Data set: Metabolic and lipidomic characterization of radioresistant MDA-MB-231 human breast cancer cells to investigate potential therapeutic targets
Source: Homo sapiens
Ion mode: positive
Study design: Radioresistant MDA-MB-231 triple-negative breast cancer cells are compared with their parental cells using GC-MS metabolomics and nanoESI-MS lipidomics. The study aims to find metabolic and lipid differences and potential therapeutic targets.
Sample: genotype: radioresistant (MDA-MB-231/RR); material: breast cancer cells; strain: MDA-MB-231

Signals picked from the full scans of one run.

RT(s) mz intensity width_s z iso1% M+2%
30 830.5 3.1e4 3 - - -
30 774.9 2.4e4 6 - - -
30 607.8 2.4e4 10 - - -
30 615.5 1.9e4 3 - - -
30 537.3 1.9e4 4 - - -
30 817.1 3.3e4 14 - - -
30 985.2 2.0e4 3 - - -
30 645.1 2.5e4 3 - - -
30 706.5 2.2e4 5 - - -
30 1044.0 2.1e4 1 - - -
30 1033.6 2.1e4 15 - - -
30 747.7 2.0e4 3 - - -
30 780.4 1.9e4 10 - - -
30 1069.8 1.9e4 1 1 64 -
31 823.0 3.1e4 5 1 80 -
31 748.4 2.5e4 2 - - -
31 894.7 2.3e4 2 - - -
31 795.6 2.2e4 9 - - -
31 849.7 2.0e4 3 - - -
31 647.0 2.0e4 19 - - -
31 595.1 3.3e4 2 - - -
31 625.0 2.3e4 6 - - -
31 586.2 2.1e4 1 - - -
31 752.3 2.0e4 4 - - -
31 1033.7 2.0e4 4 - - -
31 757.7 1.9e4 3 - - -
31 1043.3 1.9e4 1 - - -
31 832.7 3.0e4 7 - - -
31 626.5 2.9e4 4 - - -
31 626.7 2.7e4 8 - - -
31 759.7 2.3e4 2 - - -
31 596.8 2.0e4 5 - - -
31 876.5 2.0e4 1 - - -
31 629.8 2.0e4 3 - - -
31 563.1 2.6e4 8 - - -
31 776.1 2.4e4 8 - - -
31 783.9 2.2e4 3 - - -
31 616.9 2.1e4 3 - - -
31 763.0 1.9e4 2 1 73 -
31 508.6 2.8e4 1 - - -
31 1042.9 2.7e4 2 - - -
31 733.5 2.7e4 6 - - -
31 820.6 2.5e4 3 - - -
31 758.1 2.4e4 4 - - -
31 671.9 2.0e4 1 - - -
31 609.1 3.3e4 7 - - -
31 586.1 3.1e4 5 - - -
31 798.2 2.6e4 5 - - -
31 834.5 2.5e4 5 - - -
31 834.3 2.1e4 3 - - -
31 583.1 2.1e4 4 - - -
31 591.0 2.1e4 2 - - -
31 896.5 2.9e4 6 - - -
31 834.9 2.1e4 6 - - -
31 1042.4 2.1e4 7 - - -
31 742.5 2.0e4 3 - - -
31 813.7 1.9e4 8 - - -
31 707.5 2.1e4 12 - - -
32 734.5 3.0e4 6 - - -
32 595.2 2.9e4 6 - - -
32 835.4 2.9e4 9 - - -
32 810.4 2.8e4 7 - - -
32 577.8 2.2e4 5 - - -
32 522.5 1.9e4 5 - - -
32 843.9 1.9e4 1 - - -
32 789.6 3.0e4 7 - - -
32 1009.9 2.9e4 6 - - -
32 759.7 2.8e4 6 - - -
32 815.2 2.7e4 7 - - -
32 825.1 2.4e4 9 - - -
32 1035.1 2.1e4 2 - - -
32 1071.7 1.9e4 5 - - -
32 750.4 1.9e4 5 - - -
32 759.5 2.9e4 2 - - -
32 704.5 2.6e4 12 - - -
32 784.4 2.5e4 3 - - -
32 775.6 2.0e4 1 - - -
32 774.2 2.0e4 1 - - -
32 733.6 3.2e4 8 - - -
32 817.1 3.1e4 4 - - -
32 593.1 2.8e4 2 - - -
32 768.4 2.7e4 7 1 75 -
32 815.5 2.6e4 10 - - -
32 799.3 2.5e4 1 - - -
32 623.0 2.4e4 4 - - -
32 1056.4 2.2e4 2 - - -
32 757.8 2.1e4 2 - - -
32 1041.4 2.0e4 3 - - -
32 837.7 2.0e4 1 - - -
32 836.0 1.9e4 3 - - -
32 485.2 2.2e4 5 - - -
32 748.3 2.1e4 2 - - -
32 827.7 2.0e4 4 - - -
32 806.1 2.0e4 2 - - -
32 686.0 1.9e4 12 - - -
32 783.5 2.5e4 8 - - -
32 591.9 2.0e4 9 - - -
32 944.1 2.0e4 2 - - -
32 814.7 2.6e4 4 - - -
32 1014.5 2.5e4 6 - - -
